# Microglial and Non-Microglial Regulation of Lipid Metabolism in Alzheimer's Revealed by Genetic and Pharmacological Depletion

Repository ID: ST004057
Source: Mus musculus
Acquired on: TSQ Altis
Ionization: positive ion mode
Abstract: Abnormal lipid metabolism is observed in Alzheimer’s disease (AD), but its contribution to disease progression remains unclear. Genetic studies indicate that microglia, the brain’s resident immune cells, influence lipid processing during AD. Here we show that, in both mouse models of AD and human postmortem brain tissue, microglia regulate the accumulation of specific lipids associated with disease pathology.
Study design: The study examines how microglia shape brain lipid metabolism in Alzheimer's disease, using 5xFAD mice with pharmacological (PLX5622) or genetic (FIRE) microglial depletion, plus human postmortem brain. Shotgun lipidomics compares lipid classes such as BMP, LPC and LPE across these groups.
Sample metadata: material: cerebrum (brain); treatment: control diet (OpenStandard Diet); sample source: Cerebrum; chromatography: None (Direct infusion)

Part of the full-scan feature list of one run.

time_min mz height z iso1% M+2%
0.03 408.2 4.2e5 - - -
0.03 395.2 3.8e5 - - -
0.03 430.2 3.5e5 - - -
0.03 269.1 2.7e5 - - -
0.05 255.0 1.4e6 1 22 -
0.05 414.2 4.5e5 - - -
0.05 415.1 2.9e5 - - -
0.05 460.2 2.0e5 - - -
0.05 459.3 1.8e5 - - -
0.05 498.2 1.3e5 - - -
0.06 548.4 2.4e5 - - -
0.06 429.2 2.3e5 - - -
0.06 441.2 1.9e5 1 45 -
0.06 531.3 1.1e5 - - -
0.06 564.3 1.1e5 - - -
0.06 524.4 7.4e4 - - -
0.06 453.3 6.2e4 - - -
0.06 440.2 5.2e4 - - -
0.06 502.9 4.4e4 - - -
0.08 421.2 4.3e5 - - -
0.08 518.2 3.8e5 - - -
0.08 463.2 1.7e5 - - -
0.08 234.1 1.5e5 - - -
0.08 240.1 1.1e5 - - -
0.08 456.2 1.0e5 - - -
0.08 462.3 8.9e4 - - -
0.08 492.3 5.5e4 - - -
0.08 455.5 5.3e4 - - -
0.08 550.6 4.4e4 - - -
0.08 563.0 3.2e4 - - -
0.09 404.3 4.6e5 - - -
0.09 534.3 3.3e5 1 28 -
0.09 443.1 1.5e5 - - -
0.09 494.2 1.3e5 - - -
0.09 466.2 1.2e5 - - -
0.09 294.1 7.5e4 - - -
0.09 482.0 3.5e4 - - -
0.09 423.9 3.4e4 - - -
0.11 167.0 1.5e6 1 10 -
0.11 570.2 1.8e5 - - -
0.11 314.1 1.2e5 - - -
0.11 446.3 5.3e4 - - -
0.12 594.0 7.1e4 - - -
0.12 596.1 4.9e4 - - -
0.12 583.2 3.9e4 - - -
0.14 267.1 1.1e6 - - -
0.14 266.1 4.5e5 - - -
0.14 269.1 1.7e5 - - -
0.15 435.7 2.6e4 - - -
0.17 415.2 1.0e5 - - -
0.17 469.1 5.5e4 - - -
0.18 553.6 5.7e4 - - -
0.18 522.5 4.3e4 - - -
0.18 596.8 4.1e4 - - -
0.20 436.4 2.8e4 - - -
0.21 471.7 2.1e4 - - -
0.23 405.8 4.2e4 - - -
0.24 544.6 6.0e4 - - -
0.24 466.9 3.7e4 - - -
0.24 464.4 3.2e4 - - -
0.26 414.0 7.0e4 - - -
0.26 487.8 3.2e4 - - -
0.27 592.4 8.9e4 - - -
0.27 598.1 7.3e4 - - -
0.29 562.2 1.2e5 - - -
0.29 357.2 1.2e5 - - -
0.29 570.3 7.0e4 - - -
0.29 440.0 6.6e4 - - -
0.29 582.7 4.4e4 - - -
0.29 493.4 4.2e4 - - -
0.29 441.9 3.5e4 - - -
0.30 184.0 2.1e5 - - -
0.30 386.3 1.4e5 - - -
0.30 418.2 1.1e5 - - -
0.30 409.9 3.5e4 - - -
0.30 436.5 2.4e4 - - -
0.32 581.3 6.0e4 - - -
0.32 577.0 3.5e4 - - -
0.32 430.9 2.8e4 - - -
0.33 520.8 7.3e4 - - -
0.33 401.7 5.2e4 - - -
0.33 593.9 4.3e4 - - -
0.33 581.5 4.2e4 - - -
0.33 398.5 4.2e4 - - -
0.33 454.0 2.8e4 - - -
0.35 556.4 6.7e4 - - -
0.35 485.0 6.0e4 - - -
0.35 484.1 4.3e4 - - -
0.35 466.2 3.8e4 - - -
0.36 559.3 5.9e4 - - -
0.36 573.1 5.4e4 - - -
0.36 465.5 4.9e4 - - -
0.39 412.5 7.5e4 - - -
0.39 580.8 5.4e4 - - -
0.41 544.9 6.8e4 - - -
0.41 154.2 2.6e4 - - -
0.42 495.0 4.2e4 - - -
0.42 190.2 1.7e4 - - -
0.44 485.2 5.7e4 - - -
